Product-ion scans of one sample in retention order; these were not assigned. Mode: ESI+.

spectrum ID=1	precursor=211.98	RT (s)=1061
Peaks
94.09 : 10
97.11 : 2
99.06 : 5
107.14 : 6
112.18 : 2
119.00 : 17
123.16 : 3
129.96 : 6
137.05 : 3
143.28 : 2
148.04 : 1
152.21 : 14
154.08 : 3
155.03 : 7
164.97 : 2
166.29 : 7
167.15 : 6
168.28 : 4
169.21 : 12
170.07 : 35
170.92 : 42
173.60 : 8
175.94 : 8
177.24 : 4
179.09 : 8
180.17 : 3
183.07 : 7
184.11 : 9
190.84 : 4
193.20 : 21
194.29 : 21
195.12 : 55
197.05 : 5
200.38 : 3
201.13 : 6
212.05 : 100

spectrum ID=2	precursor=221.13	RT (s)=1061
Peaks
81.06 : 5
104.96 : 7
133.12 : 3
137.03 : 17
138.87 : 3
142.95 : 5
148.98 : 6
152.96 : 4
156.92 : 4
159.16 : 8
160.97 : 23
163.04 : 6
164.20 : 4
170.68 : 4
175.05 : 11
177.02 : 12
179.03 : 8
179.93 : 9
185.25 : 19
188.78 : 11
191.20 : 10
193.16 : 9
194.30 : 4
200.21 : 9
203.21 : 100
204.08 : 8
208.66 : 7
209.28 : 13
221.10 : 37

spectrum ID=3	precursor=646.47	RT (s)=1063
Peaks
219.09 : 10
263.12 : 5
291.32 : 13
335.27 : 12
339.24 : 15
347.32 : 7
353.40 : 7
369.22 : 12
432.21 : 4
437.17 : 11
455.04 : 6
469.11 : 4
478.53 : 10
491.15 : 8
495.00 : 5
505.37 : 2
509.29 : 16
529.08 : 4
549.46 : 4
556.45 : 3
564.78 : 3
571.40 : 8
572.34 : 7
586.59 : 9
588.42 : 5
610.20 : 4
610.91 : 6
628.42 : 34
629.19 : 100

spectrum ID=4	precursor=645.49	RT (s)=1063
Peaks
275.37 : 2
315.37 : 5
405.07 : 9
407.45 : 2
441.03 : 7
472.98 : 4
507.20 : 2
508.25 : 9
536.37 : 4
585.09 : 10
591.45 : 4
599.40 : 6
608.84 : 14
609.41 : 28
610.20 : 4
615.77 : 11
627.30 : 100
628.08 : 10

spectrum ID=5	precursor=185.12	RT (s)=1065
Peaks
85.08 : 5
110.95 : 100
140.09 : 3
140.86 : 12
143.04 : 11
143.80 : 28
149.19 : 2
153.09 : 11
157.20 : 5
164.06 : 4
164.58 : 5
166.21 : 2
167.07 : 53
170.13 : 3
185.11 : 2

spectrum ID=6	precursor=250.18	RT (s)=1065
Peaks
120.95 : 5
151.06 : 18
152.88 : 5
154.04 : 3
164.92 : 2
168.14 : 4
176.12 : 8
186.19 : 6
190.20 : 24
192.95 : 25
194.26 : 10
205.25 : 5
208.25 : 9
209.00 : 57
214.12 : 4
222.24 : 6
229.25 : 16
229.77 : 3
232.10 : 82
233.00 : 8
250.16 : 100

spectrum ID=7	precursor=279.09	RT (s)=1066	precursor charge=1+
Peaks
200.99 : 100
202.02 : 69
202.89 : 3
218.98 : 2
220.10 : 3
279.12 : 50

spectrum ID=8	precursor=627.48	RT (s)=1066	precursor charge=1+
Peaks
207.00 : 4
385.41 : 3
405.36 : 5
423.19 : 18
441.10 : 14
449.26 : 3
466.76 : 2
467.33 : 4
519.36 : 7
529.18 : 3
537.34 : 14
547.65 : 2
555.32 : 33
568.43 : 3
573.24 : 39
591.18 : 56
609.17 : 100

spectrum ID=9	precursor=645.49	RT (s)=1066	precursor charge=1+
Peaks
276.61 : 2
305.14 : 8
345.31 : 5
358.98 : 4
383.34 : 4
414.11 : 3
441.48 : 6
445.20 : 5
470.17 : 9
485.11 : 8
486.35 : 22
505.02 : 6
509.30 : 2
532.26 : 5
611.18 : 21
611.99 : 3
613.63 : 8
629.28 : 100
630.20 : 40

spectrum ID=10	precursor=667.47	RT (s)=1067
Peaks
463.36 : 20
465.49 : 2
489.38 : 2
509.54 : 3
553.48 : 5
613.51 : 3
631.46 : 16
632.16 : 3
649.48 : 100
650.52 : 18

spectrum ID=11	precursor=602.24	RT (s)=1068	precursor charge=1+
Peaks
218.70 : 3
223.11 : 4
276.83 : 6
279.10 : 6
280.20 : 4
290.92 : 3
325.27 : 14
334.89 : 5
336.06 : 7
462.84 : 3
467.23 : 3
469.43 : 3
509.23 : 4
512.25 : 4
523.37 : 2
547.20 : 2
557.23 : 12
558.10 : 4
567.09 : 3
585.16 : 100
586.09 : 25

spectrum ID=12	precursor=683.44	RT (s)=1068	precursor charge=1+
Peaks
235.13 : 3
237.17 : 4
249.06 : 5
251.07 : 9
253.22 : 5
263.16 : 4
265.15 : 3
292.19 : 3
297.24 : 8
314.43 : 4
368.10 : 8
368.93 : 7
404.20 : 3
405.11 : 9
405.98 : 13
417.39 : 5
419.37 : 4
423.12 : 30
431.45 : 5
433.37 : 13
437.35 : 33
443.07 : 3
463.41 : 3
477.28 : 6
479.32 : 51
481.24 : 10
505.38 : 4
521.15 : 7
603.32 : 5
621.35 : 100
622.41 : 5
639.84 : 3
647.33 : 20
649.02 : 4
664.84 : 3
665.44 : 43

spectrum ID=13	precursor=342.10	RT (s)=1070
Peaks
133.18 : 3
181.09 : 5
207.32 : 3
224.88 : 3
243.12 : 3
253.86 : 4
255.30 : 4
267.20 : 3
285.16 : 4
301.16 : 16
303.03 : 4
306.99 : 2
313.30 : 3
315.14 : 44
323.20 : 4
324.10 : 64
325.26 : 3
333.09 : 100

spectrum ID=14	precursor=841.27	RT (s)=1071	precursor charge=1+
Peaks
563.04 : 44
564.15 : 100
841.16 : 15

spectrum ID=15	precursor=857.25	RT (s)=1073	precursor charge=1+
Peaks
578.73 : 22
579.99 : 100
649.26 : 59
679.49 : 54
695.37 : 32
739.00 : 4
800.67 : 43
821.78 : 13
822.58 : 54
839.07 : 44

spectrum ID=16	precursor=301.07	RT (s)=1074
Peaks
143.15 : 3
157.30 : 2
159.21 : 2
159.96 : 2
163.96 : 2
174.37 : 2
174.99 : 3
183.20 : 4
185.20 : 2
186.92 : 3
197.10 : 5
198.07 : 2
199.01 : 3
200.43 : 7
211.20 : 3
211.79 : 2
226.07 : 3
227.24 : 6
237.20 : 3
239.26 : 7
240.39 : 7
241.27 : 6
254.42 : 8
255.02 : 11
257.18 : 3
258.32 : 4
259.33 : 5
260.03 : 2
260.95 : 4
269.16 : 8
272.59 : 3
282.20 : 11
282.90 : 35
283.45 : 4
288.63 : 13
301.20 : 100

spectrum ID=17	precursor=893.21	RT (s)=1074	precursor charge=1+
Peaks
615.12 : 43
616.17 : 100
617.08 : 30
633.20 : 4

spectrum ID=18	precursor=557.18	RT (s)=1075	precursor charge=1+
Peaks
279.03 : 77
280.09 : 100
281.05 : 35
541.07 : 30
542.21 : 4

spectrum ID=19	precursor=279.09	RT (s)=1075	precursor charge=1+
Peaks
201.02 : 38
202.02 : 100
203.04 : 50
220.04 : 4
221.10 : 3
263.13 : 2

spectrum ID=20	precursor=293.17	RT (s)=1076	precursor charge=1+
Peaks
101.05 : 3
118.22 : 3
148.84 : 23
157.05 : 2
163.12 : 3
173.23 : 3
179.44 : 3
181.16 : 5
183.24 : 2
198.11 : 6
198.95 : 6
201.18 : 3
205.14 : 4
208.06 : 5
209.20 : 4
214.69 : 5
215.24 : 46
219.22 : 37
220.07 : 13
222.19 : 6
229.08 : 4
233.12 : 31
237.10 : 13
243.17 : 8
247.08 : 5
251.08 : 4
251.85 : 12
256.27 : 3
257.15 : 4
272.80 : 4
274.20 : 5
275.08 : 100
276.25 : 3
281.26 : 3
283.50 : 3
293.13 : 5

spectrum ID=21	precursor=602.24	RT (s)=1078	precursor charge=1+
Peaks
179.95 : 5
278.74 : 31
292.98 : 11
295.18 : 12
324.23 : 17
335.17 : 29
369.13 : 7
376.06 : 27
380.33 : 2
409.08 : 2
419.37 : 5
485.97 : 5
515.20 : 5
517.61 : 5
529.84 : 8
542.80 : 15
556.72 : 11
560.71 : 4
570.75 : 8
584.19 : 38
585.05 : 100
585.73 : 12

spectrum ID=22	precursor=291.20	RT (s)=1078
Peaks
94.92 : 3
111.00 : 2
134.90 : 4
151.00 : 15
161.06 : 5
162.99 : 3
173.11 : 3
179.09 : 14
181.13 : 5
189.13 : 7
191.07 : 2
197.02 : 100
207.08 : 40
217.01 : 6
233.01 : 2
235.05 : 2
255.29 : 6
273.03 : 10

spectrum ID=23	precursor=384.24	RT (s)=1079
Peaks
113.17 : 5
147.04 : 4
148.87 : 6
195.11 : 6
197.14 : 11
204.62 : 4
213.17 : 5
215.11 : 16
219.11 : 4
233.20 : 18
245.09 : 8
249.17 : 22
251.11 : 9
259.19 : 4
267.29 : 7
269.12 : 14
277.11 : 6
286.37 : 7
293.27 : 10
295.26 : 28
299.31 : 22
303.28 : 4
307.07 : 5
312.43 : 6
313.06 : 61
317.34 : 11
321.11 : 6
326.41 : 5
329.15 : 7
331.16 : 100
342.88 : 16
349.05 : 89
356.08 : 10
365.87 : 11
366.69 : 62
384.44 : 17

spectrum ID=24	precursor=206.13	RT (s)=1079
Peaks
71.92 : 17
113.96 : 8
170.05 : 100
206.10 : 31

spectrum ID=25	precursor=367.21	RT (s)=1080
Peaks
151.16 : 3
175.17 : 3
177.16 : 4
185.12 : 2
187.08 : 4
191.34 : 4
195.06 : 5
222.93 : 2
233.05 : 9
247.41 : 2
251.25 : 9
257.21 : 5
259.46 : 3
285.30 : 7
294.96 : 12
298.93 : 5
303.39 : 4
308.89 : 2
313.16 : 44
318.92 : 3
321.20 : 5
322.30 : 7
325.36 : 4
326.05 : 5
328.46 : 3
330.49 : 4
331.08 : 76
332.14 : 2
348.99 : 100

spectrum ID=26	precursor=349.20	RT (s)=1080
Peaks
125.00 : 2
163.07 : 2
167.16 : 3
169.12 : 4
171.25 : 3
177.15 : 4
185.16 : 2
187.01 : 2
189.05 : 5
199.08 : 3
201.14 : 5
203.26 : 4
215.07 : 3
217.20 : 4
219.07 : 3
233.23 : 8
236.83 : 3
241.26 : 5
249.41 : 2
260.87 : 2
267.27 : 5
273.10 : 6
281.42 : 4
288.99 : 2
291.23 : 3
295.06 : 11
299.24 : 5
303.14 : 8
307.30 : 3
313.20 : 50
317.36 : 3
321.13 : 3
331.20 : 100
349.44 : 3

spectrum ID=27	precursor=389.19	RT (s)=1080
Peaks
110.21 : 3
138.96 : 4
151.84 : 3
157.10 : 12
157.89 : 4
167.07 : 4
181.16 : 3
195.10 : 11
201.20 : 3
215.36 : 3
225.88 : 3
256.85 : 6
259.17 : 16
264.09 : 3
269.24 : 13
275.12 : 3
279.19 : 5
281.17 : 4
285.20 : 8
305.16 : 3
317.26 : 20
320.28 : 3
321.28 : 4
325.92 : 4
331.07 : 12
331.74 : 8
339.40 : 3
343.18 : 26
344.06 : 5
348.73 : 8
353.34 : 7
357.16 : 17
370.83 : 31
371.35 : 100
372.48 : 3
389.34 : 4

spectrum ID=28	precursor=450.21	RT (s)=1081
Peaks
132.96 : 17
154.95 : 17
159.20 : 19
179.25 : 36
182.87 : 14
219.00 : 20
254.19 : 37
279.17 : 25
289.25 : 27
299.28 : 12
306.38 : 9
310.16 : 17
319.28 : 11
334.91 : 56
346.12 : 23
349.22 : 32
350.20 : 17
352.38 : 44
353.00 : 15
363.30 : 16
370.06 : 21
372.94 : 11
378.29 : 11
378.80 : 8
387.84 : 18
389.26 : 21
390.12 : 18
392.25 : 12
404.39 : 47
409.07 : 36
415.32 : 34
417.45 : 20
431.43 : 17
432.13 : 100
440.81 : 48
441.59 : 29

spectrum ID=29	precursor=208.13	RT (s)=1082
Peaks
71.93 : 19
82.97 : 2
114.06 : 5
147.18 : 2
149.05 : 6
166.89 : 6
170.12 : 100
172.12 : 3
180.15 : 4
189.98 : 5
208.17 : 37

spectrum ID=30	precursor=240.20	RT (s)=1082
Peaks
88.13 : 3
99.95 : 2
111.03 : 2
124.98 : 5
127.95 : 2
133.25 : 3
134.10 : 2
135.05 : 13
139.12 : 2
142.09 : 5
149.14 : 10
156.23 : 7
158.13 : 3
159.09 : 22
164.03 : 5
169.82 : 2
177.13 : 40
195.07 : 31
197.01 : 3
197.58 : 2
199.03 : 6
212.05 : 6
219.08 : 4
221.18 : 4
222.20 : 100
224.15 : 2
240.21 : 34

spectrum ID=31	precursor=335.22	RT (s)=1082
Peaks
115.17 : 3
148.95 : 7
157.24 : 7
160.91 : 3
175.07 : 5
189.24 : 4
194.89 : 4
203.24 : 11
205.15 : 4
210.94 : 5
214.82 : 4
216.68 : 5
223.06 : 15
229.15 : 8
231.25 : 10
233.19 : 3
238.20 : 3
243.28 : 4
245.40 : 3
247.32 : 7
253.34 : 3
254.19 : 10
259.21 : 2
261.25 : 6
263.10 : 7
271.31 : 7
278.90 : 3
281.33 : 3
289.10 : 11
290.46 : 6
293.24 : 7
299.24 : 15
307.25 : 4
317.04 : 100
318.03 : 11
335.13 : 7

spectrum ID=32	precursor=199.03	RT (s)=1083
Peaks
66.90 : 11
68.93 : 44
71.02 : 10
71.90 : 15
78.86 : 15
80.89 : 36
81.92 : 5
82.92 : 72
84.02 : 8
84.92 : 7
85.95 : 17
92.99 : 36
95.00 : 53
96.96 : 69
97.99 : 6
99.99 : 27
107.03 : 41
109.00 : 17
110.12 : 5
111.01 : 27
113.93 : 22
121.01 : 44
123.11 : 6
123.90 : 9
125.04 : 15
128.04 : 22
135.00 : 17
138.15 : 5
139.04 : 12
142.04 : 8
156.23 : 7
157.92 : 77
163.15 : 12
180.18 : 12
181.06 : 38
199.12 : 100

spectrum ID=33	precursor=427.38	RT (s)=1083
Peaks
128.99 : 33
140.80 : 3
147.04 : 2
185.11 : 8
211.17 : 2
215.26 : 3
251.25 : 3
263.28 : 3
267.89 : 3
269.01 : 100
287.19 : 49
304.94 : 2
344.99 : 3
367.09 : 5
382.11 : 2
383.23 : 2
391.18 : 4
395.16 : 2
418.29 : 11
418.83 : 5

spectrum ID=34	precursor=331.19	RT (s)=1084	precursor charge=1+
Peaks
121.07 : 3
162.99 : 4
167.15 : 5
185.06 : 3
187.18 : 6
193.17 : 2
195.18 : 4
199.05 : 2
203.01 : 4
211.12 : 5
216.83 : 3
223.16 : 2
235.08 : 2
237.18 : 3
243.23 : 6
245.17 : 3
253.14 : 6
257.06 : 2
267.06 : 7
271.12 : 17
281.29 : 5
285.21 : 5
287.12 : 8
289.12 : 2
289.93 : 3
295.16 : 39
299.21 : 9
301.16 : 2
313.14 : 100
331.40 : 12

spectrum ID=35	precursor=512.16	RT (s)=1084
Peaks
187.21 : 29
211.36 : 13
218.91 : 31
234.34 : 70
252.65 : 29
286.28 : 9
288.28 : 32
349.23 : 29
370.57 : 61
382.16 : 24
394.91 : 27
395.88 : 8
399.45 : 24
406.21 : 12
414.26 : 33
430.12 : 16
443.00 : 24
448.67 : 79
453.04 : 31
454.58 : 25
457.98 : 23
463.64 : 31
466.30 : 11
470.83 : 4
475.96 : 20
484.54 : 62
493.46 : 24
494.26 : 100

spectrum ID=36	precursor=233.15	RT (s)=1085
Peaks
68.88 : 2
94.96 : 1
104.98 : 3
108.97 : 2
119.02 : 1
120.97 : 17
130.91 : 2
133.13 : 2
135.08 : 3
144.94 : 8
147.07 : 1
149.03 : 25
150.98 : 2
152.20 : 1
157.17 : 1
159.00 : 44
171.31 : 1
173.10 : 1
174.99 : 2
176.95 : 3
183.18 : 1
186.10 : 1
187.20 : 3
189.13 : 8
191.01 : 17
191.96 : 1
192.94 : 1
197.16 : 2
200.09 : 3
208.99 : 1
212.15 : 1
215.11 : 41
215.97 : 2
222.04 : 1
233.07 : 100

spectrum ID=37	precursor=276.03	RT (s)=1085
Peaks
104.95 : 3
110.95 : 3
116.95 : 7
122.04 : 3
124.12 : 3
155.22 : 3
157.26 : 3
167.12 : 4
180.91 : 6
189.86 : 4
193.36 : 4
193.87 : 3
195.08 : 11
196.11 : 9
197.07 : 5
198.61 : 3
201.66 : 5
203.88 : 3
205.33 : 8
211.12 : 4
215.22 : 16
216.18 : 7
219.16 : 8
229.45 : 5
230.54 : 24
231.83 : 7
233.17 : 6
234.80 : 100
239.29 : 4
239.96 : 4
251.70 : 6
257.35 : 13
258.08 : 40
258.88 : 15
261.20 : 5
276.11 : 40

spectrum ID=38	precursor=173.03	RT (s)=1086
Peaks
59.90 : 2
88.89 : 2
115.99 : 21
116.94 : 5
130.05 : 63
131.04 : 14
131.94 : 100
140.96 : 2
145.12 : 2
149.99 : 3
154.95 : 6
173.10 : 35

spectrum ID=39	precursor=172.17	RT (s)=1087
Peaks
59.91 : 2
71.96 : 1
73.90 : 1
88.90 : 2
89.95 : 2
116.04 : 16
125.91 : 2
130.04 : 41
130.98 : 1
155.02 : 2
172.09 : 100

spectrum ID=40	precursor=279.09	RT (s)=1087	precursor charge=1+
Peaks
201.00 : 79
201.98 : 100
219.10 : 3
220.16 : 5
262.22 : 4
279.06 : 16

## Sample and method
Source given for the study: sea water
Instrument: TSQ Vantage (Thermo Scientific)
Sample: material: surface seawater; method: reverse phase LC, TSQ Vantage SRM, ESI; setting: coastal bay, surface water
Data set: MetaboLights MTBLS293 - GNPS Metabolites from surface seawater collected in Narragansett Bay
